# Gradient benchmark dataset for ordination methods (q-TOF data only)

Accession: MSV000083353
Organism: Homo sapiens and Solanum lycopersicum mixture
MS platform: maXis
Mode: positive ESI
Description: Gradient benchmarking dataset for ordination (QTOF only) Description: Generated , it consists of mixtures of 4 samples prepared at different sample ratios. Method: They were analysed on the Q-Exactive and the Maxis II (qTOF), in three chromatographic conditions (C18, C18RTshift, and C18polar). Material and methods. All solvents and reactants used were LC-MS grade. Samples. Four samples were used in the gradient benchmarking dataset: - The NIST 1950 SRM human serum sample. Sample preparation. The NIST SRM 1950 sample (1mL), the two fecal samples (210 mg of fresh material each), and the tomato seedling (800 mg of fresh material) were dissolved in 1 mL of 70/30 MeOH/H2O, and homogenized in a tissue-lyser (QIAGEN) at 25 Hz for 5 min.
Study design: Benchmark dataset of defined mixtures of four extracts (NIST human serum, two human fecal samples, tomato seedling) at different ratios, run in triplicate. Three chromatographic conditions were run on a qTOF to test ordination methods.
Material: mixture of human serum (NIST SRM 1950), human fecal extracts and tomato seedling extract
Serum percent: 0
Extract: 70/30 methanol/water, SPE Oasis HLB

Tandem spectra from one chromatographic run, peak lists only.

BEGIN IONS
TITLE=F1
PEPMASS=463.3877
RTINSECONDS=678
95.0886 3
109.1052 4
137.0929 3
149.0964 16
151.0758 3
163.1153 13
165.0927 100
166.0980 14
175.1114 5
177.0933 19
179.1094 3
189.1260 4
191.1092 14
192.1147 3
201.1289 3
203.1110 14
203.1432 5
204.1120 4
205.1243 28
206.1274 4
215.1451 3
219.1407 11
231.1428 7
232.1372 3
259.1765 3
345.2778 4
427.3564 9
428.3668 3
END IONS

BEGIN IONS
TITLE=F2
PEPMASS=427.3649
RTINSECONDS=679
107.0867 4
135.0848 4
137.0964 10
147.1192 4
149.0975 10
159.1179 4
163.0777 3
163.1128 10
165.0927 100
166.0976 10
175.1147 8
177.0941 16
177.1283 5
179.1102 4
187.1143 4
189.0907 5
189.1307 7
190.1014 4
191.1077 21
201.1259 4
203.1089 12
203.1435 5
204.1137 3
205.1249 23
217.1224 6
219.1391 6
231.1376 5
325.2206 4
END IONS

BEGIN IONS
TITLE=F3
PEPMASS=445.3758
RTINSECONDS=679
109.1021 4
111.1164 5
123.1184 4
137.0975 8
149.0977 15
150.1031 4
151.0764 3
163.1140 8
165.0930 100
166.1001 6
175.1113 5
177.0931 16
187.1143 4
189.0929 8
191.1075 14
192.1108 4
199.1151 4
201.1322 8
203.1084 12
203.1436 3
205.1242 20
206.1234 3
217.1228 6
219.1421 4
231.1386 7
245.1579 4
399.3227 4
427.3626 4
END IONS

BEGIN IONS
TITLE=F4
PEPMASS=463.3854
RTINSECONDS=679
109.1021 3
137.0962 5
149.0976 12
151.0769 3
163.1137 12
165.0930 100
166.0955 12
175.1151 7
177.0923 16
178.0962 2
189.0927 5
189.1292 5
191.1083 15
192.1107 3
193.1215 3
201.1295 4
203.1078 14
203.1471 3
205.1238 26
206.1274 4
217.1235 4
219.1393 7
231.1389 6
233.1537 2
275.2083 3
289.2197 2
427.3594 12
428.3564 3
END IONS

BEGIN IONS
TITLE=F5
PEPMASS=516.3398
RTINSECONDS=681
104.0496 4
132.0443 7
134.0609 29
135.0848 3
144.0529 3
160.0410 46
178.0519 100
179.0585 8
196.0608 13
197.0643 4
220.0660 3
238.0735 34
239.0761 4
257.2709 3
283.2617 3
284.2581 3
284.8201 3
456.3145 3
513.5084 3
END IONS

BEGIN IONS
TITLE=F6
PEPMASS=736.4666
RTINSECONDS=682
119.0864 5
127.0318 4
130.0497 6
133.0853 4
137.0981 5
144.0117 5
147.1204 6
162.0239 19
165.0928 62
166.0981 9
179.0517 100
180.0536 5
181.0476 5
215.0506 5
233.0592 23
245.0626 8
277.2180 4
290.0863 6
291.0691 11
308.0915 97
309.0956 5
310.0806 6
381.3032 18
428.3636 4
429.3766 5
467.3689 8
574.4466 5
605.3947 8
END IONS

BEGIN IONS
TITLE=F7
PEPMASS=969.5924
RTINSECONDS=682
95.0903 4
206.0469 4
299.0896 4
372.1193 4
397.0636 5
713.3358 12
967.5625 7
969.5801 100
END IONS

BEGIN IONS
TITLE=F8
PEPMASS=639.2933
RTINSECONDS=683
109.1044 7
337.0251 12
393.0894 12
479.2417 8
480.2509 7
493.2558 18
494.2782 12
523.2346 10
525.1815 10
537.2449 14
543.4124 8
547.2308 8
548.2361 8
551.2660 22
552.2744 100
553.2020 6
553.2802 30
554.2774 9
565.2012 6
565.2549 9
579.2645 20
580.2691 15
581.2399 20
581.3626 8
582.2501 13
607.2501 11
621.2637 13
637.3078 8
END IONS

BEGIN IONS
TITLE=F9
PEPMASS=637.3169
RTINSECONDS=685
132.0937 1
141.0693 1
147.1178 10
189.1644 2
227.0488 2
239.0500 4
240.0526 1
260.9986 2
283.1123 2
295.1097 3
337.0250 39
338.0278 5
393.0875 44
394.0904 9
395.0938 1
449.1519 1
469.1203 9
470.1230 3
525.1808 49
526.1846 12
527.1898 2
528.1860 1
552.2724 7
553.2813 1
581.2432 100
582.2471 37
583.2510 4
621.2788 1
END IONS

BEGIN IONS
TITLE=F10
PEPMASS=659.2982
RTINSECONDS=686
145.0624 2
148.9794 2
194.1136 2
339.2901 3
373.2357 1
397.1690 2
398.0505 2
483.2430 2
511.2661 1
526.2761 2
553.2667 2
555.2617 2
581.2559 3
613.2919 2
639.3165 2
659.2893 100
END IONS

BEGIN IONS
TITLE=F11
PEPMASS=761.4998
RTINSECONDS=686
97.0659 3
105.0705 7
119.0855 4
121.1028 5
122.1065 3
133.1020 7
145.1009 4
147.1188 4
149.1342 3
160.1246 3
179.1435 9
184.0753 100
185.0790 6
197.1354 3
215.1782 3
219.1765 20
220.1801 3
275.2005 47
276.2047 7
307.2276 80
308.2323 14
349.2390 18
350.2443 3
381.2931 3
403.2838 5
581.4190 30
582.4253 11
758.5706 3
END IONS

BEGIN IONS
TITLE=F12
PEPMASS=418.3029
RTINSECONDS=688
108.0452 15
109.0515 4
109.1020 7
121.1041 4
136.0412 100
149.1381 5
152.0356 32
154.0495 13
163.1525 6
180.0280 9
204.0639 7
208.0627 5
218.0808 9
222.0703 9
232.0953 7
234.1180 4
236.0891 6
246.1081 5
250.1098 7
261.1393 4
264.0814 4
278.1407 7
302.1741 5
306.1792 4
316.1908 5
376.2466 4
400.2786 10
418.3013 14
END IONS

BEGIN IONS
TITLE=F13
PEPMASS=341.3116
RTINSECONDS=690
79.0548 18
81.0684 7
95.0855 100
96.0903 16
109.1015 60
123.1180 21
125.0017 9
155.0474 6
165.0550 6
184.9344 5
240.2319 6
264.2633 7
END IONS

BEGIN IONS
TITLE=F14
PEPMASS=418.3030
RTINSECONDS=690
95.0861 8
108.0465 16
109.1040 5
110.0615 5
121.1030 7
136.0403 100
137.0429 9
149.1358 6
152.0347 31
154.0519 24
164.0353 6
180.0307 12
204.0661 13
218.0820 14
220.0963 6
222.0777 7
232.0987 13
236.0936 10
246.1120 9
250.1082 8
260.1288 6
264.1248 5
274.1449 6
278.1376 6
292.1554 9
306.1639 6
400.2829 11
418.2978 16
END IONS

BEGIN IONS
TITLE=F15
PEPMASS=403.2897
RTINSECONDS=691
93.0723 32
95.0491 60
96.9397 27
113.0573 100
114.0644 33
117.9633 56
119.9598 33
120.0825 31
125.0263 46
133.1015 34
154.9730 28
165.0996 27
177.0891 43
184.0784 28
205.0221 33
247.9337 74
309.9590 31
310.0024 27
321.2821 50
321.8085 27
373.9653 40
393.9808 32
END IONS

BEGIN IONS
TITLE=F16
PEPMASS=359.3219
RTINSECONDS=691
77.0427 5
79.0564 4
80.0599 3
81.0706 19
82.0751 6
85.0682 2
91.0564 8
93.0704 10
95.0866 100
96.0902 3
97.1014 11
109.1026 79
110.1058 6
111.1122 3
123.1182 22
137.1326 11
138.1360 4
141.1328 2
150.9758 3
151.1490 3
193.1971 3
221.2342 3
263.2718 2
281.2847 11
282.2981 3
323.2906 2
END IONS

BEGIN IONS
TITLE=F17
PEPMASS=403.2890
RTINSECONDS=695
109.0670 5
113.0609 3
121.0630 1
131.0863 1
137.0611 100
138.0643 12
139.0712 2
149.0977 5
151.0763 4
162.0703 3
163.0765 13
164.0812 1
177.0923 33
178.0959 6
191.1069 14
192.1146 2
END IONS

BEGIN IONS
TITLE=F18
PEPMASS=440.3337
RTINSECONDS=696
97.1024 3
137.0625 5
141.9587 3
145.0121 3
147.0183 4
158.0362 100
159.0370 5
160.0492 7
169.0079 3
172.9875 3
176.0405 5
176.9860 4
185.0665 4
193.0152 3
199.0815 7
201.0128 3
204.9791 3
214.0986 3
228.1087 3
251.0616 3
293.1880 3
305.2808 38
306.2820 6
316.1714 4
333.1719 4
425.3043 4
437.1987 3
END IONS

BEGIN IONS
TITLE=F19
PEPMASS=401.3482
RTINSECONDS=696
109.0656 5
121.0664 3
135.0824 2
137.0614 100
138.0650 8
149.0981 2
151.0777 3
159.0845 1
163.0773 15
164.0815 1
177.0928 35
178.0962 3
191.1089 12
192.1126 1
END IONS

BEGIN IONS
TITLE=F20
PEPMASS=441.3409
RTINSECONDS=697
95.0907 5
98.9873 7
123.0819 5
135.1188 8
158.0355 100
159.0413 12
160.0507 17
161.0434 6
161.0946 5
173.1348 6
176.0499 5
176.9906 11
187.0047 5
189.0917 5
200.0843 6
201.1664 10
305.2443 6
305.2828 91
306.2828 15
311.1942 6
325.1585 6
422.3308 6
439.1971 6
END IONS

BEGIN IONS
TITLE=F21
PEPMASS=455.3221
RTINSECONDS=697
102.9448 4
153.0561 4
153.9951 4
165.0941 7
173.0229 100
174.0232 8
176.1233 4
191.0227 3
288.9444 3
305.2778 5
437.3010 7
END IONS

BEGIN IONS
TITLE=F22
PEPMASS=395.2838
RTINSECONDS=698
116.9732 24
131.0027 23
143.0024 10
145.0180 20
148.9628 33
153.0205 13
157.0181 23
158.9976 13
161.0117 13
167.0380 16
170.9970 15
172.9931 10
173.0137 26
174.9911 100
176.9874 31
177.0048 22
181.0540 18
184.9865 10
185.0110 23
187.0217 15
189.0072 80
191.0031 28
191.0222 16
195.0700 10
199.0291 13
203.0219 16
313.1698 19
331.1783 16
END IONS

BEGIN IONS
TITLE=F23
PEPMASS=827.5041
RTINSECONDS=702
145.1025 5
184.0761 11
241.1616 5
275.1971 5
291.2013 7
301.1676 6
305.9757 9
331.1907 16
335.2579 10
337.2701 7
379.2772 6
381.3145 26
382.3172 6
399.3292 7
400.3298 5
407.3100 11
408.3043 5
457.3592 4
485.3569 4
486.2582 5
519.2937 100
520.2118 4
520.2993 49
549.2681 33
550.2667 9
550.3128 4
665.4485 5
825.4568 5
END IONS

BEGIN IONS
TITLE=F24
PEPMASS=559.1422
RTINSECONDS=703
197.0779 51
203.1085 36
207.1189 38
213.1702 37
225.0607 70
227.0517 40
229.0506 41
286.0197 38
287.0118 58
292.0120 42
300.0643 100
301.0638 74
356.0680 41
357.0697 35
359.0629 57
479.2182 37
501.3540 44
END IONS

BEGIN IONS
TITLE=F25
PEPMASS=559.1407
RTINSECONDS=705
208.0407 1
223.0645 3
224.0696 2
225.0505 4
225.0574 5
226.0448 2
227.0419 5
228.0430 2
229.0390 1
267.9966 1
268.9924 1
283.0274 1
285.0131 4
286.0147 2
287.0093 3
288.0071 1
299.0609 2
300.0617 3
301.0581 5
302.0658 1
303.0235 1
305.0202 1
355.0668 1
356.0727 2
357.0699 6
358.0673 2
359.0640 1
559.1323 100
END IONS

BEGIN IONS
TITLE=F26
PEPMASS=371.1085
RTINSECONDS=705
149.0458 4
151.0266 2
167.0559 12
169.0363 13
170.0416 2
225.0428 6
226.0443 2
250.9723 3
265.0239 2
267.0010 40
268.0048 5
268.9812 30
269.9807 7
270.9817 4
281.0516 13
283.0327 16
284.0328 3
285.0109 100
286.0108 20
287.0081 15
299.0614 49
300.0608 11
301.0653 5
303.0207 18
304.0210 3
355.0696 5
356.0706 3
357.0486 2
END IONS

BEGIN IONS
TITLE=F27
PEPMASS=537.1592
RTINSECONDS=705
167.0575 7
207.0338 7
223.0649 62
224.0656 12
225.0441 72
226.0454 16
227.0383 6
266.9991 14
268.0016 7
268.9821 6
281.0520 12
283.0364 5
285.0111 90
286.0113 20
287.0073 13
299.0626 86
300.0651 19
301.0587 12
303.0206 17
304.0224 5
305.0212 3
355.0704 100
356.0735 32
357.0713 13
358.0697 3
359.0309 6
371.1014 9
373.0806 8
END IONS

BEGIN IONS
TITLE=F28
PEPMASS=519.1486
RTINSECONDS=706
147.0653 7
149.0465 13
167.0579 44
168.0564 6
207.0410 3
221.0903 5
223.0684 6
225.0467 15
239.0999 14
240.1000 3
265.0217 2
281.0216 4
281.0537 17
282.0525 3
283.0295 15
284.0313 4
285.0304 5
299.0628 100
300.0637 22
301.0619 11
302.0552 5
326.9630 3
344.9778 24
345.9785 15
346.9787 8
359.0294 8
361.0323 3
416.0365 3
END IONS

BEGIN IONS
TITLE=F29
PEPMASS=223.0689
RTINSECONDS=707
91.0563 24
96.9372 27
111.0469 18
128.9319 19
132.9630 25
155.9748 58
169.0348 45
177.9554 21
190.9995 100
207.0243 23
208.0302 41
209.0155 43
214.9962 20
END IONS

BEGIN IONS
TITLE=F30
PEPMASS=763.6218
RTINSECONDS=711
105.0693 2
109.1015 2
119.0890 4
133.1051 3
145.1022 3
149.0983 5
173.1317 2
179.1469 2
184.0749 47
185.0767 6
186.0775 3
201.1681 4
202.1656 3
250.1833 3
275.2055 3
307.2285 6
335.2626 5
336.2661 4
377.2687 3
379.2815 100
380.2824 14
381.2807 4
404.3026 3
407.3126 43
408.3166 18
409.3148 3
581.4271 2
582.4221 3
END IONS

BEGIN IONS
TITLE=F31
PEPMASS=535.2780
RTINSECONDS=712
136.1198 6
185.0213 8
223.0619 13
264.2666 7
286.0114 6
299.0662 14
355.0602 9
356.0766 6
434.1999 7
435.2477 8
447.2090 9
449.2446 5
507.2752 19
508.2836 9
535.2716 100
END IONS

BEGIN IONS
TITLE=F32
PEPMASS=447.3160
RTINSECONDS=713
93.0720 16
95.0874 23
107.0859 35
109.1009 17
123.1199 28
135.1193 15
142.0830 16
147.1243 16
149.0980 100
151.1495 20
152.0314 15
163.0294 18
165.0950 33
175.1533 21
181.0856 18
189.1242 20
219.2130 19
232.1004 18
305.2806 23
387.2857 83
388.2830 17
444.3024 17
445.2877 27
END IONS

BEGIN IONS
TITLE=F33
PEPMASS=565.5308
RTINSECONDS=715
95.0875 10
97.1013 12
109.1029 13
111.0820 7
111.1176 8
121.1026 20
123.1172 7
125.0972 8
135.1187 41
139.1145 15
149.1341 30
151.1511 7
153.1285 15
163.1497 20
167.1426 12
177.1678 12
181.1616 8
191.1804 15
195.1768 10
205.1976 8
209.1919 10
247.2437 67
248.2480 11
265.2534 100
266.2580 20
283.2670 7
529.4966 14
530.4987 8
END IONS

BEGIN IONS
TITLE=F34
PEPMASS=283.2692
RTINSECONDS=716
81.0656 9
83.0871 14
91.0559 19
93.0710 59
95.0872 57
96.0890 12
97.0663 49
97.1032 12
102.0919 10
105.0727 19
107.0865 100
108.0928 8
109.1032 43
111.0803 23
111.1192 11
121.1017 58
123.1170 10
125.0971 18
135.1197 68
136.1222 12
139.1136 22
149.1354 41
153.1284 12
163.1483 25
167.1429 12
177.1655 17
181.1625 12
191.1814 14
END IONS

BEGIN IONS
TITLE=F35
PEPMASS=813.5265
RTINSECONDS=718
93.0728 5
101.0225 5
109.0998 6
115.0738 5
151.1069 5
184.0761 100
185.0818 6
259.2027 5
335.2672 6
341.2404 7
371.2608 9
386.2720 7
391.2863 7
393.3349 5
403.2821 6
431.3142 6
445.2838 7
447.1719 7
447.3130 50
448.3166 6
519.2961 39
520.2938 20
533.2791 11
535.2885 77
536.2926 23
651.3830 5
810.4988 9
811.5052 22
END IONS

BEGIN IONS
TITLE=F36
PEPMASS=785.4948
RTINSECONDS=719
119.0829 3
184.0751 89
185.0817 5
186.0779 3
273.1843 3
307.2253 2
313.2764 4
317.2016 3
360.3135 3
401.3058 7
403.2750 3
405.3000 19
406.3186 5
407.3186 4
447.3104 3
480.2700 2
491.2630 28
492.2221 2
492.2655 8
493.2582 4
505.2428 3
509.2701 3
519.2983 2
520.2952 3
535.2863 6
536.2903 2
783.4749 6
785.4853 100
END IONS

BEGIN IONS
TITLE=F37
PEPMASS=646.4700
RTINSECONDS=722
125.0566 9
125.0978 7
149.1042 7
149.1315 9
159.1288 5
163.1109 31
169.1028 7
175.1101 8
175.1480 6
179.1438 6
181.1246 100
182.1240 13
201.1267 6
206.1132 5
215.1469 6
264.1656 8
289.2121 6
339.2167 8
357.2325 6
405.2940 7
END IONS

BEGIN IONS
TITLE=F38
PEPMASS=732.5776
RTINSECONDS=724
96.0847 5
157.1037 6
177.0548 10
178.0596 6
184.0751 100
191.1793 12
209.1903 10
245.2276 9
250.2438 7
262.2523 42
263.2362 14
263.2609 13
264.2422 5
268.2713 14
272.2530 8
276.2390 8
277.1786 7
280.2632 49
281.2687 14
298.2723 9
349.1559 5
353.2322 7
405.3048 6
504.4680 6
534.4879 15
535.4902 17
552.4975 18
553.5037 10
END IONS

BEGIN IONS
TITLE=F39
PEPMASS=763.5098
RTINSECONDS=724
93.0718 9
97.0316 8
119.0888 12
121.1035 17
145.1062 7
147.1214 9
173.1329 8
184.0739 100
185.0753 18
187.1478 9
201.1647 9
215.1803 9
231.1788 13
259.2056 14
277.2220 16
307.2269 45
308.2306 12
309.2416 10
323.2246 11
335.2604 25
336.2628 10
337.2757 12
351.2567 12
352.2621 8
405.2937 21
406.3034 8
583.4241 8
761.5707 9
END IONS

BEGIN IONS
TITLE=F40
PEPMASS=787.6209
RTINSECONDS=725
184.0751 16
405.2968 100
406.3014 24
407.3046 3
491.2609 1
507.2603 3
508.2542 1
519.2900 2
785.4798 21
END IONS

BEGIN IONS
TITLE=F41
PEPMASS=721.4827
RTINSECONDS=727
173.0149 30
181.0497 49
183.0322 45
184.0753 95
187.0284 38
195.0688 72
197.0499 69
201.0472 58
203.0392 46
209.0874 31
211.0641 53
215.0598 76
223.1011 47
237.1122 29
305.2851 40
337.1036 50
337.1652 66
337.2027 39
339.1860 32
341.1553 45
351.2129 43
379.2165 100
381.2086 55
405.3015 55
406.3008 39
439.2346 60
465.2144 51
497.3068 47
END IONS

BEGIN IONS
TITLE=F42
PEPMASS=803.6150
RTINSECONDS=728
84.0900 1
184.0732 9
234.9202 1
262.2545 1
283.9985 2
285.0027 1
285.2448 3
305.3065 1
313.2734 1
335.2599 1
361.2770 1
362.2495 1
363.0347 1
405.2976 88
406.3029 18
407.3094 3
419.2773 2
421.1944 1
421.2929 100
422.1445 2
422.2969 24
423.2990 4
439.1505 2
624.4609 1
626.4764 1
801.4618 1
END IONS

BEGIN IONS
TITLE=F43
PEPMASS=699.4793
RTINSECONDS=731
93.0666 5
97.0672 6
105.0712 5
119.0858 6
125.0001 4
129.0721 4
131.0860 8
145.1050 5
147.1185 30
148.1215 4
161.1355 4
171.1145 13
184.0747 92
189.1288 14
190.1322 4
207.1391 42
208.1443 4
239.2276 4
257.2467 7
281.1771 77
282.1805 12
306.2685 4
313.2748 100
314.2779 12
519.4026 62
520.4051 27
521.4082 11
622.0451 6
END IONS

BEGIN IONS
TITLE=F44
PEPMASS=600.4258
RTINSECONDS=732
119.0860 11
133.1028 9
145.1026 20
147.0809 13
157.1034 16
159.1203 12
163.1132 16
165.0936 65
171.1179 9
173.1352 9
181.1234 26
185.1343 13
195.1162 9
203.1461 21
207.1389 10
221.1548 100
222.1594 11
234.1647 13
240.1877 16
247.1701 19
299.1989 13
325.2177 16
340.2376 30
352.2398 16
365.2482 13
427.2816 10
440.2907 19
520.3482 9
END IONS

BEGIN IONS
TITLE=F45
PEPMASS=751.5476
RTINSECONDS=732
109.1014 9
131.0878 11
133.1071 8
135.1161 10
146.1076 12
147.1195 21
149.1331 12
159.1199 9
161.1368 15
163.1080 9
175.1501 18
185.0961 8
199.1443 12
231.2171 14
232.2123 10
239.2357 9
241.1950 42
259.2072 100
260.2120 30
261.2160 12
313.2747 100
314.2787 25
333.2446 38
334.2440 12
342.2829 14
349.2343 9
422.3375 8
589.4771 14
END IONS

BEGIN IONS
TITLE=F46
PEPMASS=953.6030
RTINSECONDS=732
275.1978 41
313.2653 36
406.2905 31
659.3672 51
697.3409 61
785.4740 32
813.5163 100
END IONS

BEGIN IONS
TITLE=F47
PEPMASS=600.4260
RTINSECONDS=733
119.0862 9
133.1018 8
145.1032 14
147.0821 9
151.0766 9
157.1028 10
159.1183 11
163.1125 11
165.0924 52
181.1241 12
183.1174 9
203.1442 30
207.1385 10
211.1490 8
221.1548 100
222.1565 14
234.1617 10
240.1875 8
247.1695 14
274.1927 8
287.2014 13
299.1998 11
313.2183 10
325.2162 10
340.2406 25
352.2390 11
427.2845 9
440.2912 17
END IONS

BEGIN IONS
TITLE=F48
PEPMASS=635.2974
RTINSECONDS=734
125.0571 4
165.0888 4
182.1259 5
221.1554 5
277.1503 4
447.2262 6
453.2454 4
461.1987 4
473.2195 4
474.2191 7
475.2087 8
487.2149 4
501.2279 6
502.2300 4
519.2192 6
547.2720 20
548.2563 6
561.2485 6
575.1478 4
575.2631 100
576.2669 41
577.2844 6
579.2574 5
589.2401 7
603.2667 5
607.2836 27
608.2911 5
633.4177 8
END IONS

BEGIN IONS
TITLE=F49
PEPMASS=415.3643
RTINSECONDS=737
95.0868 1
121.1002 1
123.0816 4
135.0783 2
147.1189 1
149.0964 1
151.0770 100
152.0794 10
159.1166 1
161.1387 3
163.1144 2
165.0892 1
173.0968 2
177.0923 10
187.1129 1
191.1080 33
192.1115 4
193.1129 1
205.1237 9
206.1260 1
255.2109 3
273.2249 3
317.1801 2
333.1802 2
335.1911 2
END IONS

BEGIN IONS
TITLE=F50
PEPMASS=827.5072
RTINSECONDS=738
149.1302 8
184.0772 11
259.2050 10
301.0892 8
313.1832 28
331.1882 42
332.1957 18
335.2589 15
336.2631 9
395.3621 9
519.2953 100
520.2103 9
520.2549 7
520.2914 24
531.2457 25
549.2665 34
551.2750 15
591.2937 9
598.4077 10
703.4144 18
715.4084 9
729.4196 34
730.4267 14
731.4319 9
809.4832 79
810.4819 26
811.4847 12
825.5865 8
END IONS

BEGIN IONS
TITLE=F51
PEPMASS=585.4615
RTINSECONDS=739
105.0705 38
107.0868 45
109.1016 64
119.0853 49
121.1018 66
131.0845 39
133.1024 45
135.1181 47
145.1019 94
147.1190 92
149.1359 43
157.1009 51
159.1187 83
161.1330 47
171.1160 47
175.1494 59
197.1315 45
201.1642 37
203.1421 41
213.1668 56
215.1801 52
221.1583 58
233.1940 41
261.2207 55
307.2269 64
335.2597 60
558.0135 100
567.4402 45
END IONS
